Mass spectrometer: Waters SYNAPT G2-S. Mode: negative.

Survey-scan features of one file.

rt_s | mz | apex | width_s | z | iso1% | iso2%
515 | 711.335 | 8.6e2 | 36 | - | - | -
515 | 637.276 | 8.2e2 | 28 | - | - | -
515 | 844.545 | 6.9e2 | 30 | - | - | -
515 | 818.557 | 6.1e2 | 11 | - | - | -
515 | 319.232 | 4.1e2 | 12 | - | - | -
515 | 814.499 | 4.0e2 | 11 | - | - | -
516 | 149.061 | 2.1e3 | 11 | - | - | -
516 | 274.884 | 4.7e2 | 8 | - | - | -
516 | 554.319 | 4.4e2 | 12 | - | - | -
518 | 870.546 | 3.3e3 | 43 | - | - | -
518 | 383.210 | 2.0e3 | 5 | - | - | -
518 | 311.222 | 1.7e3 | 7 | - | - | -
518 | 816.567 | 1.3e3 | 10 | - | - | -
518 | 647.329 | 1.3e3 | 6 | - | - | -
518 | 655.308 | 1.1e3 | 35 | - | - | -
518 | 879.591 | 8.5e2 | 17 | 1 | 85 | -
518 | 818.527 | 5.7e2 | 7 | - | - | -
518 | 453.281 | 5.6e2 | 19 | - | - | -
518 | 180.973 | 5.0e2 | 16 | - | - | -
518 | 816.518 | 4.9e2 | 25 | - | - | -
519 | 277.144 | 3.5e3 | 6 | - | - | -
519 | 333.207 | 1.6e3 | 5 | - | - | -
519 | 233.154 | 1.6e3 | 4 | - | - | -
519 | 205.160 | 1.4e3 | 4 | - | - | -
519 | 819.514 | 9.1e2 | 20 | - | - | -
519 | 612.330 | 7.9e2 | 38 | - | - | -
519 | 818.575 | 6.7e2 | 10 | - | - | -
519 | 763.508 | 5.8e2 | 14 | - | - | -
519 | 178.568 | 5.6e2 | 41 | - | - | -
519 | 315.253 | 5.4e2 | 6 | - | - | -
519 | 316.947 | 5.1e2 | 17 | - | - | -
519 | 922.575 | 4.0e2 | 6 | - | - | -
520 | 646.307 | 2.7e3 | 3 | 1 | 27 | -
520 | 531.275 | 2.0e3 | 9 | - | - | -
520 | 537.243 | 1.3e3 | 11 | - | - | -
520 | 832.509 | 9.9e2 | 29 | - | - | -
520 | 902.513 | 6.6e2 | 15 | 1 | 84 | -
520 | 821.506 | 6.0e2 | 7 | - | - | -
520 | 925.502 | 5.8e2 | 8 | - | - | -
520 | 942.477 | 5.2e2 | 22 | - | - | -
520 | 567.328 | 4.9e2 | 20 | - | - | -
521 | 800.544 | 6.5e2 | 31 | - | - | -
521 | 568.360 | 6.1e2 | 38 | - | - | -
521 | 797.372 | 5.8e2 | 16 | - | - | -
521 | 329.248 | 5.0e2 | 14 | - | - | -
521 | 873.549 | 4.7e2 | 9 | - | - | -
522 | 178.067 | 3.6e3 | 41 | - | - | -
522 | 812.542 | 1.2e3 | 28 | 1 | 55 | -
522 | 389.197 | 9.5e2 | 20 | - | - | -
522 | 471.263 | 9.0e2 | 6 | - | - | -
522 | 413.159 | 8.2e2 | 9 | - | - | -
522 | 894.547 | 7.0e2 | 32 | - | - | -
522 | 598.303 | 6.7e2 | 12 | - | - | -
522 | 899.578 | 6.6e2 | 27 | 1 | 78 | -
522 | 878.515 | 6.0e2 | 17 | - | - | -
522 | 407.142 | 5.6e2 | 7 | - | - | -
522 | 741.346 | 5.0e2 | 17 | - | - | -
522 | 674.530 | 4.8e2 | 10 | - | - | -
522 | 809.513 | 4.7e2 | 49 | - | - | -
523 | 1034.743 | 2.8e3 | 13 | 1 | 65 | 32
523 | 979.750 | 1.3e3 | 15 | - | - | -
523 | 417.101 | 1.3e3 | 15 | - | - | -
523 | 647.335 | 1.1e3 | 13 | - | - | -
523 | 348.221 | 1.0e3 | 4 | - | - | -
523 | 439.246 | 9.0e2 | 5 | - | - | -
523 | 481.146 | 9.0e2 | 14 | - | - | -
523 | 79.957 | 7.9e2 | 29 | - | - | -
523 | 818.589 | 6.9e2 | 11 | - | - | -
523 | 1060.758 | 6.7e2 | 14 | - | - | -
523 | 800.451 | 6.5e2 | 12 | - | - | -
523 | 335.144 | 6.0e2 | 5 | - | - | -
523 | 673.351 | 5.6e2 | 11 | - | - | -
523 | 660.341 | 5.2e2 | 18 | - | - | -
523 | 362.162 | 4.5e2 | 13 | - | - | -
524 | 577.357 | 3.1e3 | 9 | 1 | 42 | -
524 | 992.743 | 2.6e3 | 20 | 1 | 74 | 41
524 | 689.292 | 1.9e3 | 7 | - | - | -
524 | 552.307 | 5.8e2 | 10 | - | - | -
524 | 702.353 | 5.4e2 | 8 | - | - | -
524 | 821.520 | 5.1e2 | 4 | - | - | -
524 | 248.079 | 4.4e2 | 11 | - | - | -
525 | 691.246 | 3.1e3 | 4 | 1 | 37 | -
525 | 655.197 | 2.6e3 | 4 | - | - | -
525 | 695.190 | 2.3e3 | 4 | - | - | -
525 | 335.222 | 1.8e3 | 7 | - | - | -
525 | 283.243 | 1.4e3 | 4 | - | - | -
525 | 859.687 | 7.2e2 | 39 | - | - | -
525 | 493.332 | 5.8e2 | 9 | - | - | -
525 | 877.500 | 5.5e2 | 12 | - | - | -
526 | 575.259 | 3.5e3 | 6 | - | - | -
526 | 279.233 | 3.5e3 | 7 | - | - | -
526 | 747.392 | 1.6e3 | 5 | - | - | -
526 | 726.355 | 7.7e2 | 32 | - | - | -
526 | 980.752 | 7.3e2 | 12 | - | - | -
526 | 467.310 | 5.4e2 | 29 | - | - | -
527 | 475.261 | 1.9e3 | 5 | - | - | -
527 | 819.523 | 1.2e3 | 17 | - | - | -
527 | 570.281 | 8.1e2 | 6 | - | - | -
527 | 565.332 | 6.3e2 | 23 | - | - | -
527 | 1062.772 | 6.0e2 | 7 | - | - | -
527 | 801.542 | 5.7e2 | 13 | - | - | -
527 | 663.289 | 5.4e2 | 8 | - | - | -
527 | 755.364 | 4.7e2 | 9 | - | - | -
529 | 454.224 | 3.2e3 | 5 | - | - | -
529 | 699.335 | 9.0e2 | 8 | - | - | -
529 | 517.257 | 7.6e2 | 14 | - | - | -
529 | 499.247 | 6.7e2 | 18 | - | - | -
529 | 828.422 | 6.3e2 | 11 | - | - | -
529 | 845.420 | 6.0e2 | 17 | - | - | -
529 | 377.109 | 5.7e2 | 10 | - | - | -
530 | 495.272 | 1.5e3 | 8 | 1 | 46 | -
530 | 333.208 | 9.7e2 | 17 | - | - | -
530 | 883.445 | 8.5e2 | 45 | - | - | -
530 | 848.539 | 6.6e2 | 27 | - | - | -
530 | 811.389 | 4.0e2 | 12 | - | - | -
531 | 432.221 | 4.0e3 | 5 | - | - | -
531 | 471.347 | 3.6e3 | 3 | - | - | -
531 | 725.351 | 2.1e3 | 30 | - | - | -
531 | 871.554 | 1.4e3 | 4 | - | - | -
531 | 820.510 | 1.4e3 | 16 | - | - | -
532 | 711.207 | 2.0e3 | 5 | - | - | -
532 | 671.214 | 2.0e3 | 5 | - | - | -
532 | 792.555 | 1.5e3 | 24 | - | - | -
532 | 871.460 | 1.4e3 | 4 | - | - | -
532 | 827.416 | 1.4e3 | 16 | - | - | -
532 | 585.341 | 1.1e3 | 5 | - | - | -
532 | 734.551 | 9.9e2 | 69 | - | - | -
532 | 656.316 | 9.8e2 | 34 | - | - | -
532 | 183.012 | 5.6e2 | 4 | - | - | -
533 | 843.412 | 2.9e3 | 21 | 1 | 44 | -
533 | 713.313 | 1.6e3 | 4 | - | - | -
533 | 459.230 | 1.5e3 | 4 | - | - | -
533 | 707.263 | 1.3e3 | 4 | - | - | -
533 | 881.429 | 9.4e2 | 37 | - | - | -
533 | 351.218 | 6.1e2 | 26 | - | - | -
534 | 779.363 | 1.1e3 | 18 | - | - | -
534 | 823.386 | 7.2e2 | 18 | - | - | -
534 | 781.375 | 6.7e2 | 17 | - | - | -
535 | 315.197 | 2.5e3 | 7 | - | - | -
535 | 335.223 | 1.8e3 | 7 | - | - | -
535 | 379.155 | 1.3e3 | 12 | - | - | -
535 | 385.173 | 8.8e2 | 8 | - | - | -
535 | 872.556 | 7.5e2 | 35 | - | - | -
535 | 783.393 | 6.3e2 | 22 | - | - | -
535 | 801.400 | 6.2e2 | 19 | - | - | -
535 | 657.326 | 5.9e2 | 6 | - | - | -
535 | 773.399 | 4.8e2 | 6 | - | - | -
536 | 590.249 | 3.5e3 | 5 | 1 | 28 | -
536 | 433.236 | 3.5e3 | 4 | - | - | -
536 | 888.559 | 2.2e3 | 10 | - | - | -
536 | 481.236 | 2.2e3 | 10 | - | - | -
536 | 821.370 | 8.8e2 | 16 | - | - | -
536 | 363.074 | 7.9e2 | 6 | - | - | -
536 | 152.996 | 7.2e2 | 20 | - | - | -
536 | 349.202 | 5.8e2 | 8 | - | - | -
537 | 475.197 | 4.0e3 | 3 | - | - | -
537 | 715.510 | 3.8e3 | 6 | 1 | 66 | 23
537 | 788.541 | 3.7e3 | 25 | 1 | 36 | -
537 | 436.252 | 3.7e3 | 5 | - | - | -
537 | 492.345 | 3.7e3 | 14 | 1 | 37 | -
537 | 819.514 | 3.5e3 | 17 | 1 | 30 | 27
537 | 825.402 | 3.4e3 | 36 | 1 | 44 | -
537 | 592.264 | 3.1e3 | 9 | - | - | -
537 | 539.298 | 2.9e3 | 16 | 1 | 38 | -
537 | 185.075 | 2.9e3 | 21 | - | - | -
537 | 816.655 | 2.6e3 | 20 | 1 | 56 | -
537 | 410.129 | 2.3e3 | 6 | - | - | -
537 | 723.514 | 2.2e3 | 6 | - | - | -
537 | 762.507 | 2.1e3 | 6 | - | - | -
537 | 208.073 | 1.8e3 | 6 | - | - | -
537 | 566.249 | 1.8e3 | 7 | - | - | -
537 | 812.542 | 1.7e3 | 20 | 1 | 35 | 28
537 | 457.236 | 1.7e3 | 13 | - | - | -
537 | 816.555 | 1.5e3 | 22 | - | - | -
537 | 594.280 | 1.4e3 | 12 | - | - | -
537 | 746.563 | 1.3e3 | 8 | - | - | -
537 | 771.571 | 1.3e3 | 33 | 1 | 64 | -
537 | 775.595 | 1.2e3 | 54 | - | - | -
537 | 808.509 | 1.1e3 | 7 | 1 | 71 | -
537 | 841.398 | 1.1e3 | 43 | - | - | -
537 | 855.413 | 1.1e3 | 26 | - | - | -
537 | 726.542 | 1.1e3 | 11 | - | - | -
537 | 818.574 | 9.4e2 | 26 | - | - | -
537 | 737.350 | 9.3e2 | 32 | - | - | -
537 | 393.138 | 9.1e2 | 22 | - | - | -
537 | 751.531 | 9.0e2 | 9 | - | - | -
537 | 796.580 | 8.5e2 | 41 | - | - | -
537 | 862.662 | 8.5e2 | 22 | - | - | -
537 | 858.619 | 8.3e2 | 36 | - | - | -
537 | 530.317 | 7.9e2 | 10 | - | - | -
537 | 800.543 | 7.8e2 | 23 | - | - | -
537 | 453.261 | 7.0e2 | 7 | - | - | -
537 | 718.537 | 6.8e2 | 44 | - | - | -
537 | 844.542 | 6.7e2 | 12 | - | - | -
537 | 840.569 | 6.5e2 | 11 | - | - | -
537 | 874.576 | 6.4e2 | 6 | - | - | -
537 | 794.523 | 6.0e2 | 16 | - | - | -
537 | 853.399 | 5.9e2 | 17 | - | - | -
537 | 761.529 | 4.8e2 | 20 | - | - | -
537 | 319.230 | 4.8e2 | 15 | - | - | -
538 | 794.568 | 3.5e3 | 24 | - | - | -
538 | 810.527 | 3.0e3 | 19 | 1 | 41 | -
538 | 279.191 | 2.8e3 | 12 | - | - | -
538 | 669.325 | 2.7e3 | 37 | 1 | 45 | -
538 | 689.555 | 2.6e3 | 68 | 1 | 31 | -
538 | 480.308 | 2.2e3 | 70 | 1 | 38 | -
538 | 752.556 | 1.8e3 | 9 | - | - | -
538 | 695.341 | 1.7e3 | 33 | 1 | 43 | -
538 | 477.304 | 1.2e3 | 67 | - | - | -
538 | 735.349 | 1.2e3 | 6 | - | - | -
538 | 862.550 | 1.2e3 | 30 | - | - | -
538 | 687.335 | 1.2e3 | 17 | - | - | -
538 | 857.672 | 1.2e3 | 57 | 1 | 60 | -
538 | 806.492 | 1.1e3 | 42 | - | - | -
538 | 329.248 | 1.1e3 | 16 | - | - | -
538 | 793.536 | 9.3e2 | 9 | - | - | -
538 | 455.188 | 8.7e2 | 13 | - | - | -
538 | 787.386 | 8.3e2 | 14 | - | - | -
538 | 757.378 | 8.3e2 | 48 | - | - | -
538 | 926.514 | 8.1e2 | 23 | - | - | -
538 | 681.325 | 8.0e2 | 30 | - | - | -
538 | 837.539 | 7.3e2 | 56 | - | - | -
538 | 682.636 | 6.7e2 | 16 | - | - | -
538 | 868.519 | 6.5e2 | 12 | - | - | -
538 | 728.523 | 6.2e2 | 10 | - | - | -
538 | 839.416 | 5.9e2 | 19 | - | - | -
540 | 878.588 | 1.5e3 | 53 | 1 | 47 | -
540 | 898.576 | 1.0e3 | 54 | - | - | -
540 | 481.256 | 1.0e3 | 7 | - | - | -
540 | 782.495 | 8.5e2 | 62 | 1 | 53 | -
540 | 743.361 | 8.0e2 | 25 | - | - | -
540 | 625.206 | 7.0e2 | 7 | - | - | -
540 | 637.274 | 6.5e2 | 33 | - | - | -
540 | 863.420 | 5.9e2 | 20 | - | - | -
540 | 506.323 | 5.2e2 | 9 | - | - | -
540 | 498.292 | 4.4e2 | 10 | - | - | -
541 | 665.296 | 1.9e3 | 5 | - | - | -
541 | 371.156 | 1.6e3 | 28 | - | - | -
541 | 727.365 | 9.4e2 | 43 | - | - | -
541 | 942.480 | 7.6e2 | 20 | - | - | -
541 | 499.265 | 7.1e2 | 7 | - | - | -
541 | 857.606 | 6.7e2 | 67 | - | - | -
542 | 792.555 | 1.8e3 | 10 | - | - | -
542 | 779.358 | 1.1e3 | 15 | - | - | -
542 | 467.314 | 7.8e2 | 8 | - | - | -
542 | 779.556 | 7.4e2 | 10 | - | - | -
542 | 803.627 | 6.4e2 | 10 | - | - | -
542 | 839.562 | 5.2e2 | 46 | - | - | -
542 | 797.411 | 5.2e2 | 8 | - | - | -
542 | 626.218 | 5.2e2 | 6 | - | - | -
543 | 323.189 | 2.9e3 | 5 | - | - | -
543 | 529.310 | 2.5e3 | 14 | - | - | -
543 | 685.354 | 2.3e3 | 31 | 1 | 44 | -
543 | 671.339 | 1.8e3 | 31 | - | - | -
543 | 430.224 | 1.6e3 | 4 | - | - | -
543 | 393.295 | 1.2e3 | 8 | - | - | -
543 | 765.574 | 1.1e3 | 75 | - | - | -
543 | 849.435 | 7.9e2 | 9 | - | - | -
543 | 790.596 | 7.4e2 | 54 | - | - | -
543 | 776.598 | 7.1e2 | 41 | - | - | -
543 | 817.504 | 5.7e2 | 16 | - | - | -
544 | 489.213 | 3.1e3 | 5 | - | - | -
544 | 815.552 | 2.0e3 | 46 | - | - | -
544 | 750.580 | 1.8e3 | 26 | - | - | -
544 | 581.240 | 1.4e3 | 11 | - | - | -
544 | 723.335 | 8.4e2 | 40 | - | - | -
544 | 817.567 | 8.0e2 | 32 | - | - | -
544 | 297.118 | 6.2e2 | 6 | - | - | -
544 | 797.651 | 5.6e2 | 21 | - | - | -
545 | 789.552 | 1.1e3 | 17 | - | - | -
545 | 740.370 | 9.4e2 | 65 | - | - | -
545 | 793.377 | 8.2e2 | 41 | - | - | -
545 | 795.393 | 8.1e2 | 54 | - | - | -
545 | 823.385 | 7.7e2 | 19 | - | - | -
545 | 997.510 | 5.6e2 | 11 | - | - | -
545 | 963.503 | 4.1e2 | 6 | - | - | -
546 | 769.377 | 3.6e3 | 28 | 1 | 52 | -
546 | 871.543 | 2.3e3 | 45 | - | - | -
546 | 771.572 | 1.3e3 | 15 | - | - | -
547 | 551.260 | 3.0e3 | 6 | - | - | -
547 | 1006.756 | 2.4e3 | 8 | 1 | 57 | -
547 | 673.528 | 1.2e3 | 86 | - | - | -
547 | 491.278 | 1.1e3 | 8 | - | - | -
547 | 431.117 | 8.8e2 | 23 | - | - | -
547 | 726.390 | 7.7e2 | 13 | - | - | -
547 | 391.125 | 6.9e2 | 8 | - | - | -
547 | 794.506 | 6.2e2 | 9 | - | - | -
547 | 719.538 | 5.7e2 | 13 | - | - | -
548 | 771.391 | 2.9e3 | 44 | 1 | 40 | -
548 | 739.366 | 2.3e3 | 51 | - | - | -
548 | 489.277 | 2.2e3 | 6 | - | - | -
548 | 512.297 | 2.0e3 | 4 | - | - | -
548 | 1048.760 | 1.9e3 | 15 | 1 | 76 | 52
548 | 824.545 | 7.8e2 | 40 | - | - | -
548 | 331.264 | 6.6e2 | 20 | - | - | -
548 | 783.394 | 5.9e2 | 13 | - | - | -
548 | 1074.773 | 5.6e2 | 6 | - | - | -
549 | 531.285 | 3.1e3 | 5 | - | - | -
549 | 391.285 | 3.0e3 | 5 | - | - | -
549 | 281.249 | 2.7e3 | 13 | - | - | -
549 | 809.404 | 2.6e3 | 32 | 1 | 38 | -
549 | 673.355 | 1.9e3 | 31 | - | - | -
549 | 577.275 | 1.4e3 | 7 | - | - | -
549 | 605.387 | 1.2e3 | 8 | - | - | -
549 | 993.763 | 1.1e3 | 14 | 1 | 61 | -
549 | 512.306 | 8.7e2 | 14 | - | - | -
549 | 891.463 | 8.0e2 | 7 | - | - | -
549 | 793.495 | 6.3e2 | 21 | - | - | -
549 | 867.448 | 5.3e2 | 18 | - | - | -
549 | 840.454 | 4.6e2 | 11 | - | - | -
551 | 367.216 | 2.2e3 | 5 | - | - | -
551 | 294.201 | 1.2e3 | 11 | - | - | -
552 | 301.217 | 2.6e3 | 4 | - | - | -
552 | 208.073 | 1.3e3 | 6 | - | - | -
552 | 607.276 | 1.2e3 | 5 | - | - | -
552 | 331.191 | 1.1e3 | 7 | - | - | -
552 | 261.115 | 9.5e2 | 11 | - | - | -
552 | 312.132 | 8.5e2 | 22 | - | - | -
552 | 721.357 | 6.0e2 | 9 | - | - | -
553 | 562.314 | 3.0e3 | 11 | - | - | -
553 | 409.112 | 2.0e3 | 10 | - | - | -
553 | 309.207 | 1.9e3 | 4 | - | - | -
553 | 659.341 | 1.6e3 | 8 | 1 | 61 | -
553 | 951.524 | 8.5e2 | 10 | - | - | -
553 | 580.361 | 8.5e2 | 45 | - | - | -
553 | 781.412 | 8.3e2 | 33 | - | - | -
553 | 823.419 | 6.8e2 | 31 | - | - | -
554 | 527.296 | 3.9e3 | 11 | - | - | -
554 | 559.304 | 3.7e3 | 5 | - | - | -
554 | 261.186 | 3.6e3 | 6 | - | - | -
554 | 588.326 | 2.1e3 | 6 | - | - | -
554 | 821.509 | 1.5e3 | 6 | 1 | 41 | -
554 | 459.250 | 9.3e2 | 4 | - | - | -
554 | 765.343 | 9.0e2 | 31 | - | - | -
554 | 926.523 | 6.8e2 | 9 | - | - | -
554 | 469.257 | 5.1e2 | 7 | - | - | -
555 | 709.355 | 1.7e3 | 17 | - | - | -
555 | 411.242 | 1.4e3 | 4 | - | - | -
555 | 774.490 | 8.7e2 | 62 | - | - | -
555 | 805.376 | 6.6e2 | 49 | - | - | -
555 | 862.663 | 5.4e2 | 16 | - | - | -
556 | 481.236 | 1.7e3 | 6 | - | - | -
556 | 953.535 | 1.3e3 | 35 | 1 | 51 | -
556 | 438.268 | 1.1e3 | 7 | - | - | -
556 | 696.347 | 5.9e2 | 23 | - | - | -
556 | 581.310 | 5.3e2 | 11 | - | - | -
556 | 625.205 | 5.1e2 | 8 | - | - | -
557 | 1178.884 | 3.8e3 | 4 | - | - | -
557 | 709.498 | 3.6e3 | 4 | - | - | -
557 | 531.284 | 3.2e3 | 4 | - | - | -
557 | 459.230 | 2.5e3 | 6 | - | - | -
557 | 341.189 | 1.5e3 | 7 | - | - | -
557 | 711.381 | 1.5e3 | 8 | 1 | 73 | -
557 | 599.272 | 1.2e3 | 4 | - | - | -
557 | 788.525 | 1.2e3 | 18 | - | - | -
557 | 947.499 | 9.6e2 | 18 | - | - | -
557 | 503.293 | 7.9e2 | 31 | - | - | -
557 | 951.542 | 7.3e2 | 7 | - | - | -
557 | 700.364 | 6.2e2 | 12 | - | - | -
557 | 676.344 | 6.0e2 | 7 | - | - | -
557 | 809.513 | 5.8e2 | 24 | - | - | -
557 | 984.533 | 5.6e2 | 9 | - | - | -
558 | 462.204 | 1.6e3 | 7 | - | - | -
558 | 511.267 | 1.3e3 | 11 | - | - | -
558 | 877.506 | 9.9e2 | 42 | - | - | -
558 | 525.304 | 9.5e2 | 45 | - | - | -
558 | 795.420 | 6.3e2 | 9 | - | - | -
559 | 309.082 | 1.9e3 | 6 | - | - | -
559 | 349.205 | 7.8e2 | 9 | - | - | -
559 | 710.359 | 7.8e2 | 40 | - | - | -
559 | 780.403 | 7.6e2 | 11 | - | - | -
559 | 858.619 | 5.7e2 | 9 | - | - | -
560 | 765.381 | 4.0e3 | 55 | 1 | 47 | 26
560 | 433.236 | 3.1e3 | 14 | - | - | -
560 | 450.262 | 3.0e3 | 5 | - | - | -
560 | 535.303 | 2.6e3 | 5 | 1 | 29 | -
560 | 315.255 | 2.1e3 | 4 | - | - | -
560 | 733.548 | 2.1e3 | 63 | - | - | -
560 | 457.237 | 1.2e3 | 8 | - | - | -
560 | 866.435 | 6.8e2 | 26 | - | - | -
560 | 765.583 | 5.2e2 | 10 | - | - | -
562 | 433.214 | 3.5e3 | 6 | - | - | -
562 | 903.520 | 9.4e2 | 45 | - | - | -
562 | 780.398 | 7.5e2 | 24 | - | - | -
562 | 880.601 | 7.1e2 | 21 | - | - | -
562 | 742.386 | 6.9e2 | 46 | - | - | -
562 | 345.171 | 6.1e2 | 7 | - | - | -
562 | 518.360 | 4.7e2 | 15 | - | - | -
562 | 912.559 | 4.6e2 | 12 | - | - | -
563 | 479.295 | 2.5e3 | 9 | - | - | -
563 | 849.438 | 1.8e3 | 45 | - | - | -
563 | 409.235 | 1.4e3 | 7 | - | - | -
563 | 518.250 | 1.0e3 | 5 | - | - | -
563 | 894.546 | 8.0e2 | 12 | - | - | -
563 | 640.196 | 6.2e2 | 13 | - | - | -
563 | 776.598 | 6.1e2 | 11 | - | - | -
563 | 112.986 | 6.1e2 | 5 | - | - | -
563 | 796.580 | 6.0e2 | 12 | - | - | -
563 | 879.590 | 5.9e2 | 14 | - | - | -
563 | 791.395 | 4.9e2 | 11 | - | - | -
